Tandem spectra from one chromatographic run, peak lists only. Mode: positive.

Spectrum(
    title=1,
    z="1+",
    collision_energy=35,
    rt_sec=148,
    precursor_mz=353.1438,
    peak_list=[
    (74.0969,210),
    (75.1003,22),
    (81.0101,21),
    (91.0545,347),
    (110.0340,27),
    (130.9259,23),
    (183.0349,36),
    (209.9220,21),
    (224.0103,33),
    (261.0813,34),
    (266.0851,23),
    (275.9855,24),
    (279.0925,84),
    (280.0957,98),
    (294.0796,113),
    (341.0122,22),
    (346.3871,28),
    (353.1440,999)
]
)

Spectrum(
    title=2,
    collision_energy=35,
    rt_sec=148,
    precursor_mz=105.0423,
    peak_list=[
    (52.9853,108),
    (53.9602,115),
    (60.0814,661),
    (61.0847,999),
    (64.0163,329)
]
)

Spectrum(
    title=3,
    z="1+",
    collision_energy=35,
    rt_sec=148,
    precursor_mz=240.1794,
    peak_list=[
    (67.0786,447),
    (91.8624,999),
    (94.0236,611),
    (110.1399,452),
    (158.7988,514),
    (195.8398,556)
]
)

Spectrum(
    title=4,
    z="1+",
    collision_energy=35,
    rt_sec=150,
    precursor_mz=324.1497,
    peak_list=[
    (91.8615,25),
    (201.0460,23),
    (219.0563,92),
    (279.0924,999)
]
)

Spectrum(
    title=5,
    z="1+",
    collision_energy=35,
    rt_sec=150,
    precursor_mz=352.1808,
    peak_list=[
    (50.0564,73),
    (62.0392,87),
    (64.9806,78),
    (74.0969,999),
    (81.0252,100),
    (91.8609,204),
    (91.8638,280),
    (128.9343,87),
    (148.9103,92),
    (158.8932,101),
    (158.9249,89),
    (219.0569,107),
    (221.0203,96),
    (279.0922,827),
    (290.0194,92)
]
)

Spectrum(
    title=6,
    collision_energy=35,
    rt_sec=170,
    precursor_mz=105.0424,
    peak_list=[
    (50.8959,83),
    (60.0814,671),
    (61.0784,127),
    (61.0847,999),
    (61.9321,106),
    (64.0163,194),
    (66.9349,108)
]
)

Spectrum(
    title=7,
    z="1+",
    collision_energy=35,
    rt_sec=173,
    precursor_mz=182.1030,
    peak_list=[
    (83.0858,27),
    (100.1122,23),
    (137.0454,999)
]
)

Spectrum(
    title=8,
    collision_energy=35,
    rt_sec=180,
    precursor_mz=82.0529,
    peak_list=[
    (54.9137,367),
    (54.9562,365),
    (55.0016,430),
    (55.0378,999),
    (68.9520,358),
    (82.0528,912)
]
)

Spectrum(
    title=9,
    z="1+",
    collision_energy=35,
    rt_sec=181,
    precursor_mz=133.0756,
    peak_list=[
    (52.9540,21),
    (53.0107,22),
    (54.9715,24),
    (62.0200,21),
    (66.9294,22),
    (90.9694,20),
    (91.8630,200),
    (126.1176,24),
    (131.1432,28),
    (133.0757,999)
]
)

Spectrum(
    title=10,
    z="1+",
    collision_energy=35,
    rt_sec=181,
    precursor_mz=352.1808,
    peak_list=[
    (54.9766,22),
    (74.0969,996),
    (81.0617,21),
    (158.8681,21),
    (219.0560,43),
    (248.0337,23),
    (267.2044,23),
    (279.0922,999),
    (319.2144,23),
    (322.8322,24),
    (330.9975,25),
    (336.1895,22)
]
)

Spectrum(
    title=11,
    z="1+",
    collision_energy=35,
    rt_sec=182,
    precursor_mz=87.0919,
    peak_list=[
    (55.0280,64),
    (66.9181,73),
    (70.0656,289),
    (72.0768,327),
    (80.8703,99),
    (87.0919,999)
]
)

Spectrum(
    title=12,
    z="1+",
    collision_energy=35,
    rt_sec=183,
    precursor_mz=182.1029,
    peak_list=[
    (83.0859,31),
    (100.1122,80),
    (137.0454,999)
]
)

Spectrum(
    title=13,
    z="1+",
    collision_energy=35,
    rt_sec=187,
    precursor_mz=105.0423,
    peak_list=[
    (60.0814,278),
    (61.0847,692),
    (62.9640,338),
    (64.0163,713),
    (64.0186,592),
    (87.1001,310),
    (91.8629,999),
    (105.0449,420)
]
)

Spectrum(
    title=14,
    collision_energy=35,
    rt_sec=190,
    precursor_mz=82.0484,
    peak_list=[
    (53.9981,641),
    (54.0345,543),
    (55.0015,584),
    (55.0378,847),
    (61.9238,157),
    (62.9919,186),
    (82.0485,999)
]
)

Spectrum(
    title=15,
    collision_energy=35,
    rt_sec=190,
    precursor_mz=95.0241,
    peak_list=[
    (53.9981,111),
    (54.0345,999)
]
)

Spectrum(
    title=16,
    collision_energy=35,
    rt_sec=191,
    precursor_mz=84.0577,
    peak_list=[
    (59.0497,999),
    (61.0926,649),
    (62.0311,596),
    (81.0482,731)
]
)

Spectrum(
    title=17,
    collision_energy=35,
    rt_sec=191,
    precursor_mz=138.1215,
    peak_list=[
    (52.9635,77),
    (54.9425,101),
    (55.9972,87),
    (62.0807,94),
    (91.1135,999),
    (91.8612,367),
    (91.8643,235),
    (97.0761,134),
    (101.1255,102)
]
)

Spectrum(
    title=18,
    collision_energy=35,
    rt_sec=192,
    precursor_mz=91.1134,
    peak_list=[
    (53.0028,101),
    (62.0729,83),
    (74.0871,913),
    (81.0588,82),
    (81.0965,88),
    (91.1134,999)
]
)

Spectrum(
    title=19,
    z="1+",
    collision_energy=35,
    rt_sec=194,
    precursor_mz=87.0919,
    peak_list=[
    (62.0412,88),
    (70.0657,395),
    (71.0734,76),
    (72.0768,325),
    (87.0920,999)
]
)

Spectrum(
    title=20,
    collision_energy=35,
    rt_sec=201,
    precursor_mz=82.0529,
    peak_list=[
    (53.9981,669),
    (54.0345,448),
    (54.9203,134),
    (54.9626,156),
    (55.0015,514),
    (55.0379,739),
    (59.0497,312),
    (65.0391,245),
    (67.0296,156),
    (67.0422,582),
    (82.0530,999)
]
)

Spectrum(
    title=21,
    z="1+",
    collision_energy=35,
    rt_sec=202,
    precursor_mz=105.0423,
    peak_list=[
    (55.0185,172),
    (55.0862,129),
    (60.0816,131),
    (61.9218,141),
    (64.0163,191),
    (64.0187,351),
    (69.0652,144),
    (91.8635,999),
    (94.0822,182),
    (98.0243,139),
    (105.0449,335)
]
)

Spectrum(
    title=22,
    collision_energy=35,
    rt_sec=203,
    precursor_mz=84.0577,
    peak_list=[
    (53.0028,999),
    (54.9733,772)
]
)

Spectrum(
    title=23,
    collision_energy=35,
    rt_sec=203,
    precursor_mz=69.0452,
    peak_list=[
    (69.0453,999)
]
)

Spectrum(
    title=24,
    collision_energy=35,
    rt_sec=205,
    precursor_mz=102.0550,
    peak_list=[
    (57.0454,26),
    (57.0705,59),
    (58.0658,392),
    (59.0736,339),
    (60.0450,70),
    (60.0814,125),
    (61.0290,716),
    (62.0478,22),
    (72.0450,45),
    (72.0813,65),
    (74.0969,198),
    (77.9584,20),
    (84.0447,22),
    (84.0811,21),
    (87.0682,999),
    (102.0554,23)
]
)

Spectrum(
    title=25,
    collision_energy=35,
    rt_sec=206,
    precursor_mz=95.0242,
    peak_list=[
    (53.9981,111),
    (54.0345,999)
]
)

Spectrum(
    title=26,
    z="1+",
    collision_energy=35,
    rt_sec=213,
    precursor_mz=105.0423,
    peak_list=[
    (50.9867,279),
    (61.0846,377),
    (64.0163,999),
    (91.8612,468),
    (91.8640,445),
    (105.0446,411)
]
)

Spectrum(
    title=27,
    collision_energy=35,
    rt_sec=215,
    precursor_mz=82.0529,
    peak_list=[
    (53.9981,542),
    (54.0344,239),
    (55.0014,338),
    (55.0378,764),
    (55.0548,233),
    (56.0502,116),
    (57.9107,142),
    (61.9482,118),
    (65.0392,247),
    (67.0422,999),
    (80.0499,306),
    (82.0529,701)
]
)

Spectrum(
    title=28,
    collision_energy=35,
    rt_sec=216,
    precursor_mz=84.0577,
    peak_list=[
    (59.0498,666),
    (61.0289,515),
    (62.0611,628),
    (62.0698,604),
    (67.9667,492),
    (84.0578,999)
]
)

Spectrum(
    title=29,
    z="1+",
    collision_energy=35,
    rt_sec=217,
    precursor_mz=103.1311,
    peak_list=[
    (58.0657,33),
    (59.0691,29),
    (60.0814,22),
    (61.0290,8),
    (62.0606,47),
    (62.9743,7),
    (64.0719,6),
    (70.9329,9),
    (72.0812,8),
    (73.0846,8),
    (74.0969,25),
    (75.1002,63),
    (88.0716,17),
    (91.8625,11),
    (103.1312,999)
]
)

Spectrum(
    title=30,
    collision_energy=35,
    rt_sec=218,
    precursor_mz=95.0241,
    peak_list=[
    (53.9981,120),
    (54.0345,999)
]
)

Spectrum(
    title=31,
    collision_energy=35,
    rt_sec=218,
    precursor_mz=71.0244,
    peak_list=[
    (51.3394,812),
    (51.6313,907),
    (51.8685,860),
    (54.9273,920),
    (57.5607,935),
    (58.2092,848),
    (61.9127,999),
    (64.5223,857),
    (64.7052,953),
    (66.4653,893)
]
)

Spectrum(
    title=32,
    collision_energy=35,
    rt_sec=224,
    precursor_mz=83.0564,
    peak_list=[
    (54.9469,835),
    (54.9753,842),
    (59.0498,999)
]
)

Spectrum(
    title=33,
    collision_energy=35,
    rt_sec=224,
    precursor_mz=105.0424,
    peak_list=[
    (54.9682,632),
    (62.0755,689),
    (64.0187,982),
    (93.9795,999),
    (105.0447,874)
]
)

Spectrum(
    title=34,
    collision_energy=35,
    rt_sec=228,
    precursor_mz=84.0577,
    peak_list=[
    (53.0027,488),
    (58.9696,497),
    (59.0498,999),
    (67.9293,486),
    (73.9626,545),
    (84.0578,838)
]
)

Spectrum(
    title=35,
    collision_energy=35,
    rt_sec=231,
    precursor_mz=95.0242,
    peak_list=[
    (53.9981,126),
    (54.0345,999)
]
)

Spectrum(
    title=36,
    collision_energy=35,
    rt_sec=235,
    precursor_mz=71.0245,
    peak_list=[
    (61.9832,799),
    (64.2858,781),
    (65.3606,999),
    (69.2290,808)
]
)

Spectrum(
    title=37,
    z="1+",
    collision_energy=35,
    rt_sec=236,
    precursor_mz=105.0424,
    peak_list=[
    (57.9807,503),
    (59.9930,391),
    (61.9778,437),
    (62.0587,387),
    (64.0163,999),
    (64.0187,805),
    (86.1204,470),
    (92.8612,448),
    (93.9700,431),
    (105.0446,593)
]
)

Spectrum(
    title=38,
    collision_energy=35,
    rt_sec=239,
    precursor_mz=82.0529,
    peak_list=[
    (51.8967,48),
    (53.9980,203),
    (54.0344,193),
    (54.9951,55),
    (55.0014,163),
    (55.0379,272),
    (55.0549,168),
    (65.0392,303),
    (67.0422,999),
    (80.0498,405),
    (82.0528,297)
]
)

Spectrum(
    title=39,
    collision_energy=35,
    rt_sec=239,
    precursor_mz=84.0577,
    peak_list=[
    (56.0501,999),
    (59.0498,735),
    (61.9263,681),
    (71.0220,735),
    (73.9372,658)
]
)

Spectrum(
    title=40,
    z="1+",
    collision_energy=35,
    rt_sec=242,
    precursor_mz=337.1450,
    peak_list=[
    (59.0610,999),
    (126.1275,95),
    (127.1245,42),
    (132.1475,23),
    (133.1446,37),
    (219.0564,24),
    (279.0921,166)
]
)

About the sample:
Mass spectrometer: Thermo Q Exactive Orbitrap
Run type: pooled QC
Sample: material: Eye tissue; chromatography: HILIC; Thermo Accucore Amide HILIC (150 x 2.1mm, 2.6um)
Title: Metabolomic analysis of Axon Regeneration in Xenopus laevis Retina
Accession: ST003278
